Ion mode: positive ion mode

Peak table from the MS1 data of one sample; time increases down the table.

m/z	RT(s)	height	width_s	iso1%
112.016	240	1.0e1	7	-
111.983	241	1.8e1	6	-
388.047	243	2.4e1	3	-
127.077	243	1.8e1	3	-
112.958	243	1.1e1	3	-
114.970	244	1.2e1	12	-
433.115	244	2.3e1	2	-
1069.114	245	5.3e1	3	-
640.282	245	1.2e1	3	-
115.962	245	1.2e1	11	-
787.220	246	5.3e1	3	-
361.054	246	4.3e1	2	-
733.048	246	2.2e1	4	-
610.270	246	1.9e1	3	-
431.102	247	3.9e1	3	-
840.083	247	2.3e1	3	-
139.026	247	1.2e1	7	-
596.163	247	1.0e1	3	-
151.040	248	3.1e1	2	-
169.979	248	1.1e1	5	-
159.102	248	2.4e1	3	-
581.151	249	1.7e1	4	-
141.059	249	1.1e1	4	-
664.066	249	3.9e1	4	-
141.053	249	1.6e1	4	-
115.971	249	1.4e1	7	-
1182.209	250	5.2e1	3	-
665.066	250	2.8e1	4	-
591.606	250	2.6e1	3	-
620.078	250	2.5e1	3	-
593.118	250	2.3e1	4	-
618.571	250	2.0e1	3	-
570.009	250	2.0e1	2	-
1152.299	250	4.4e1	3	-
568.509	250	3.0e1	2	-
330.552	250	2.3e1	5	-
592.606	250	1.9e1	3	-
611.157	251	4.2e1	6	-
310.041	251	1.7e1	3	-
158.003	252	1.1e1	4	-
159.103	252	2.1e1	3	-
171.989	252	1.4e1	4	-
186.959	253	3.0e1	18	-
139.021	254	1.4e1	3	-
128.952	255	5.0e1	30	-
610.265	255	3.0e1	3	-
757.217	255	1.7e1	4	53
168.067	256	1.3e1	3	-
563.208	257	4.1e1	4	-
633.121	257	3.1e1	3	-
651.093	257	4.9e1	4	-
648.570	257	1.9e1	3	-
552.309	258	3.2e1	2	-
536.225	258	3.1e1	3	-
325.039	258	2.3e1	3	-
435.211	258	1.6e1	3	-
339.077	259	2.7e1	3	-
171.997	260	1.3e1	5	-
815.219	262	1.1e1	2	-
235.184	262	3.2e1	3	-
597.165	263	2.7e1	3	-
147.042	263	2.4e1	4	-
593.144	263	2.2e1	18	-
763.581	263	1.1e1	4	-
179.071	263	5.5e1	3	-
813.108	263	3.6e1	3	-
759.925	264	3.2e1	3	-
1515.406	264	1.7e1	2	-
771.198	264	2.7e1	5	-
623.128	265	2.6e1	2	-
1466.288	265	1.9e1	3	-
421.059	265	1.1e1	4	-
819.189	265	5.3e1	5	-
841.127	265	4.8e1	4	-
624.165	265	4.3e1	3	-
559.054	266	3.1e1	5	-
219.101	266	2.9e1	3	-
1464.292	266	2.8e1	3	-
657.159	266	2.4e1	5	42
373.243	266	1.9e1	4	-
340.050	266	2.8e1	4	-
536.221	266	1.2e1	4	-
130.966	268	4.5e1	7	-
339.074	268	1.4e1	7	-
804.427	268	1.5e1	4	87
736.743	270	1.5e1	3	133
169.979	270	1.4e1	2	-
536.226	270	2.3e1	5	-
772.202	270	1.9e1	5	-
186.956	271	3.1e1	9	-
653.137	271	4.7e1	3	-
115.965	271	1.3e1	12	-
715.135	272	2.5e1	4	-
682.136	272	2.3e1	3	-
139.989	272	1.1e1	4	-
112.017	273	1.6e1	11	-
547.335	273	1.3e1	3	-
455.093	274	2.3e1	2	-
609.190	274	1.7e1	3	-
145.930	276	1.2e1	5	-
577.145	277	2.3e1	7	-
565.164	277	1.0e1	4	-
581.155	278	1.9e1	3	-
163.134	278	1.1e1	2	-
111.983	279	2.1e1	17	-
521.198	279	2.7e1	4	-
594.158	279	2.4e1	3	-
137.058	280	2.1e1	3	-
114.970	280	1.1e1	7	-
115.964	280	1.4e1	6	-
621.217	281	1.5e1	4	-
540.244	282	1.4e1	4	-
111.019	283	4.5e1	27	-
114.969	283	1.2e1	4	-
465.118	283	2.4e1	2	-
141.958	284	3.0e1	5	-
112.017	284	1.6e1	8	-
169.979	285	1.4e1	5	-
596.150	285	1.4e1	4	-
186.957	286	3.3e1	11	-
111.987	286	1.8e1	4	-
322.066	286	1.6e1	3	-
113.966	286	5.5e1	9	-
479.119	286	4.8e1	3	-
626.284	287	1.8e1	2	-
115.968	287	1.4e1	5	-
578.155	287	1.3e1	3	-
111.981	288	1.9e1	4	-
677.207	288	1.2e1	2	-
154.990	288	1.3e1	4	-
596.171	289	1.5e1	4	-
758.354	290	2.9e1	3	-
111.986	290	1.7e1	6	-
657.369	290	1.7e1	2	-
114.969	290	1.0e1	7	-
758.687	290	1.5e1	4	-
828.163	291	1.6e1	4	-
854.132	291	5.2e1	3	-
855.141	291	4.8e1	4	-
1626.377	291	1.3e1	4	-
177.055	292	5.5e1	6	-
797.663	292	2.9e1	3	-
1511.409	292	2.1e1	3	103
787.212	292	1.7e1	3	-
428.071	292	1.6e1	4	-
809.147	292	2.0e1	4	-
1566.344	292	1.9e1	3	-
624.277	292	1.8e1	4	-
813.168	292	1.7e1	4	-
1543.424	292	1.5e1	3	-
782.651	292	1.4e1	4	-
1594.343	293	4.7e1	4	-
1596.334	293	3.2e1	5	-
648.082	293	3.1e1	4	-
413.063	293	2.9e1	4	-
786.194	293	2.1e1	3	-
809.614	293	1.7e1	3	-
405.077	293	1.1e1	4	-
385.129	294	5.1e1	4	-
186.961	294	3.5e1	12	-
596.181	294	1.2e1	9	-
595.175	295	3.4e1	3	-
463.120	295	2.2e1	3	-
111.982	295	2.1e1	3	-
596.286	296	1.6e1	5	-
707.215	296	1.3e1	3	-
519.231	297	2.1e1	4	-
567.169	298	2.0e1	4	-
596.163	298	1.2e1	13	-
624.282	299	2.5e1	5	-
355.119	299	2.3e1	3	-
114.968	299	1.6e1	7	-
671.188	300	2.8e1	6	-
115.965	300	1.5e1	4	-
285.173	301	3.5e1	5	-
141.960	301	4.1e1	80	-
569.312	302	3.0e1	3	77
594.268	302	2.2e1	3	-
493.131	302	2.1e1	6	-
638.183	302	2.0e1	4	-
209.154	303	1.8e1	3	-
171.990	303	1.3e1	3	-
655.179	303	3.5e1	3	-
100.508	303	1.1e1	6	-
589.198	304	2.5e1	2	-
596.267	304	2.2e1	4	-
154.995	304	1.1e1	4	-
112.960	305	1.1e1	8	-
171.995	305	1.1e1	5	-
111.979	306	1.5e1	4	-
141.957	307	3.2e1	4	-
145.931	307	1.2e1	5	-
569.192	308	2.4e1	3	-
154.985	308	1.2e1	4	-
186.956	308	3.6e1	19	-
594.263	309	2.8e1	12	-
803.225	309	1.3e1	4	-
110.018	310	1.8e1	21	-
639.189	311	3.8e1	2	-
799.163	311	2.6e1	4	-
588.319	311	1.9e1	3	-
114.968	311	1.8e1	5	-
824.145	311	1.5e1	2	-
607.161	312	1.1e1	3	-
159.970	312	1.4e1	8	-
112.963	313	1.1e1	5	-
655.176	313	1.1e1	4	-
357.128	313	1.9e1	5	-
169.983	313	1.6e1	5	-
171.998	313	1.1e1	4	-
401.152	314	1.9e1	4	-
801.258	314	1.5e1	3	-
154.990	315	1.5e1	5	-
247.970	315	1.1e1	2	-
111.984	316	1.7e1	12	-
169.974	316	1.5e1	4	-
100.508	316	1.3e1	21	-
633.075	317	2.2e1	4	-
493.799	317	1.0e1	3	-
525.129	318	2.7e1	5	-
593.057	318	2.1e1	3	-
830.194	318	1.7e1	3	-
758.200	318	1.4e1	3	-
515.126	319	2.6e1	4	-
171.990	319	1.1e1	3	-
158.002	320	1.1e1	14	-
507.108	320	3.1e1	2	42
845.211	320	2.7e1	2	-
154.990	321	1.6e1	4	-
195.140	322	4.3e1	3	-
112.014	322	2.2e1	9	-
149.137	322	1.9e1	3	-
114.968	323	1.1e1	13	-
110.018	323	1.6e1	13	-
772.221	323	1.0e1	4	-
185.117	324	1.7e1	3	-
186.958	326	4.4e1	17	-
139.025	326	1.0e1	9	-
771.197	327	1.1e1	4	-
169.982	328	1.8e1	6	-
159.967	328	1.3e1	7	-
659.196	328	3.8e1	3	-
111.984	328	2.5e1	10	-
115.966	328	1.7e1	18	-
179.071	329	1.0e1	3	-
112.014	330	2.0e1	10	-
853.234	330	1.1e1	4	-
331.081	331	2.7e1	4	-
746.199	332	2.7e1	4	-
771.220	332	1.9e1	3	-
169.978	332	1.6e1	6	-
754.249	332	4.3e1	4	-
760.209	332	3.7e1	6	38
715.183	333	2.3e1	3	-
801.226	334	4.1e1	5	-
154.989	335	1.4e1	7	-
667.204	335	1.1e1	4	-
117.935	335	1.1e1	3	-
497.208	336	1.8e1	3	-
112.957	336	1.4e1	9	-
156.966	337	1.3e1	5	-
493.131	338	2.7e1	5	-
236.946	338	1.0e1	4	-
599.302	339	4.8e1	3	-
567.166	341	4.2e1	4	-
186.957	341	3.8e1	15	-
114.970	342	1.3e1	17	-
711.196	343	2.0e1	3	-
112.961	344	1.6e1	2	-
773.226	344	1.7e1	3	-
285.166	345	1.8e1	4	-
154.989	345	1.3e1	4	-
145.935	345	1.9e1	5	-
461.200	345	1.4e1	5	-
331.077	347	2.1e1	5	-
149.957	347	1.1e1	4	-
271.191	348	2.1e1	3	-
182.984	348	1.1e1	8	-
666.216	348	2.2e1	3	-
186.958	349	4.2e1	3	-
171.996	350	1.7e1	4	-
759.213	350	4.3e1	4	-
141.960	350	3.9e1	26	-
111.984	350	2.3e1	10	-
156.971	351	1.2e1	3	-
165.024	351	1.1e1	4	-
227.023	352	2.7e1	2	-
154.990	353	1.5e1	6	-
169.978	353	1.3e1	14	-
237.958	354	4.4e1	4	-
139.038	354	3.3e1	3	-
329.983	354	2.8e1	4	-
154.996	354	1.6e1	6	-
171.995	355	1.5e1	6	-
159.970	355	1.0e1	5	-
358.138	356	1.5e1	4	-
141.962	359	4.2e1	6	-
169.982	359	1.3e1	3	-
115.964	361	2.1e1	22	-
111.982	363	2.2e1	5	-
156.964	363	1.1e1	5	-
186.957	363	3.9e1	4	-
659.192	364	5.2e1	4	-
141.957	364	3.4e1	4	-
112.014	364	2.8e1	4	-
112.960	364	1.2e1	8	-
111.520	364	1.2e1	12	-
629.144	367	1.8e1	4	-
139.987	368	1.6e1	4	-
112.962	368	1.6e1	9	-
331.076	368	1.4e1	5	-
186.959	369	4.1e1	8	-
211.134	370	2.2e1	6	-
110.017	371	2.2e1	15	-
171.997	371	1.8e1	6	-
159.964	371	1.8e1	14	-
157.999	371	1.0e1	5	-
169.976	372	1.8e1	5	-
659.213	374	1.3e1	4	-
145.933	375	1.4e1	6	-
316.150	376	1.1e1	3	-
689.209	376	4.3e1	5	-
141.961	376	3.8e1	11	-
159.963	377	1.4e1	3	-
331.078	377	1.2e1	4	-
179.145	379	3.9e1	3	-
161.129	379	2.1e1	4	-
186.957	380	4.4e1	9	-
481.315	380	3.5e1	4	-
141.964	381	3.5e1	3	-
112.961	381	1.1e1	3	-
669.168	381	2.0e1	3	-
111.523	382	1.1e1	3	-
171.993	383	1.6e1	10	-
169.979	383	1.5e1	10	-
145.929	384	1.4e1	7	-
874.184	384	3.2e1	3	-
112.015	384	3.0e1	32	-
177.052	384	1.6e1	5	-
159.963	384	1.5e1	5	-
169.973	384	1.4e1	6	-
606.289	384	1.1e1	2	-
154.993	385	2.2e1	5	-
779.236	385	1.6e1	4	-
141.960	385	4.0e1	9	-
255.211	385	2.6e1	5	-
556.155	385	2.2e1	4	-
547.295	386	4.2e1	4	-
117.937	387	1.1e1	4	-
729.197	388	3.4e1	4	-
115.965	388	2.1e1	7	-
419.098	388	3.0e1	4	-
112.018	389	2.3e1	5	-
269.135	389	1.5e1	4	-
236.939	389	1.3e1	2	-
111.987	390	2.3e1	7	-
114.968	391	1.3e1	6	-
139.992	391	1.7e1	10	-
158.005	392	1.1e1	6	-
112.515	392	1.1e1	2	-
159.967	393	1.8e1	7	-
145.932	393	1.7e1	9	-
186.958	396	4.7e1	14	-
567.311	397	2.8e1	6	-
800.293	397	1.8e1	4	-
315.231	397	1.8e1	4	-
145.936	398	1.4e1	6	-
764.395	398	1.4e1	3	-
550.300	398	1.6e1	3	-
111.519	398	1.2e1	7	-
112.959	399	1.2e1	4	-
141.962	400	3.2e1	3	-
115.963	400	1.9e1	11	-
111.984	401	2.3e1	19	-
114.971	401	1.2e1	11	-
154.991	402	1.8e1	4	-
172.000	402	1.4e1	4	-
141.960	403	4.4e1	8	-
145.930	404	1.1e1	4	-
258.885	404	1.1e1	6	-
182.981	404	1.3e1	6	-
100.508	404	1.2e1	21	-
169.980	405	1.9e1	4	-
156.970	405	1.0e1	6	-
139.989	408	1.6e1	4	-
186.959	408	5.2e1	7	-
111.519	408	1.1e1	22	-
236.941	410	1.0e1	6	-
141.958	410	4.1e1	5	-
182.975	410	1.9e1	6	-
171.990	410	1.6e1	7	-
258.890	411	1.2e1	2	-
117.957	411	1.4e1	4	-
159.960	412	2.1e1	6	-
171.994	413	2.0e1	10	-
156.965	414	1.4e1	7	-
114.967	414	1.3e1	6	-
169.979	414	1.5e1	7	-
112.014	417	3.2e1	5	-
285.168	417	1.3e1	4	-
